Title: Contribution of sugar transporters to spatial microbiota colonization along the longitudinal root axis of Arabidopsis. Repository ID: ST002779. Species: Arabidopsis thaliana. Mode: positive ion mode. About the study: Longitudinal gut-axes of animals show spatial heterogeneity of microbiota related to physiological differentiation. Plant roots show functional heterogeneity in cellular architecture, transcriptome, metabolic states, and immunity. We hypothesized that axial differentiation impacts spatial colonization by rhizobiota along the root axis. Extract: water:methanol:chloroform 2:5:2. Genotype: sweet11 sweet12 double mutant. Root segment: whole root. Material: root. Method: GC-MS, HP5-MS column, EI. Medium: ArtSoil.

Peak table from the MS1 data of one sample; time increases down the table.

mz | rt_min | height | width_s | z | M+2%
279.0 | 24.67 | 3.4e3 | 3 | - | -
268.0 | 24.67 | 2.7e3 | 4 | - | -
206.0 | 24.67 | 2.5e3 | 4 | - | -
475.0 | 24.67 | 2.1e3 | 2 | - | -
280.1 | 24.67 | 1.8e3 | 3 | - | -
489.0 | 24.67 | 1.6e3 | 3 | - | -
341.0 | 24.68 | 1.5e4 | 3 | 1 | 29
503.1 | 24.68 | 1.2e4 | 3 | 1 | -
401.0 | 24.68 | 4.7e3 | 3 | 1 | -
265.0 | 24.68 | 4.5e3 | 4 | - | -
205.0 | 24.68 | 4.3e3 | 4 | - | -
370.1 | 24.68 | 4.0e3 | 3 | - | -
325.0 | 24.68 | 3.6e3 | 4 | 1 | -
219.1 | 24.68 | 2.7e3 | 3 | - | -
169.0 | 24.68 | 2.0e3 | 4 | - | -
417.0 | 24.68 | 1.8e3 | 3 | 1 | -
369.1 | 24.68 | 9.6e3 | 3 | - | -
267.0 | 24.68 | 8.4e3 | 4 | - | -
296.1 | 24.68 | 5.7e3 | 3 | - | -
204.0 | 24.68 | 5.0e3 | 5 | - | -
505.1 | 24.68 | 4.3e3 | 3 | 1 | 24
358.1 | 24.68 | 2.9e3 | 3 | - | -
145.0 | 24.68 | 2.6e3 | 4 | - | -
339.0 | 24.68 | 2.4e3 | 3 | - | -
361.2 | 24.68 | 7.8e3 | 3 | 1 | 20
371.1 | 24.68 | 2.7e3 | 3 | 1 | -
266.0 | 24.68 | 1.5e3 | 4 | - | -
415.0 | 24.69 | 5.2e3 | 3 | 1 | -
399.0 | 24.69 | 1.8e3 | 3 | - | -
271.0 | 24.69 | 1.7e3 | 4 | - | -
165.1 | 24.72 | 1.8e3 | 2 | - | -
156.0 | 24.90 | 1.7e3 | 16 | - | -
342.0 | 24.94 | 1.5e3 | 56 | - | -
219.0 | 24.94 | 4.1e3 | 3 | - | -
179.0 | 24.95 | 3.9e3 | 3 | - | -
236.0 | 24.95 | 4.0e3 | 3 | - | -
238.0 | 24.95 | 2.2e3 | 3 | - | -
237.0 | 24.95 | 1.8e3 | 3 | - | -
488.3 | 24.96 | 2.1e3 | 2 | - | -
97.0 | 25.07 | 2.9e3 | 51 | - | -
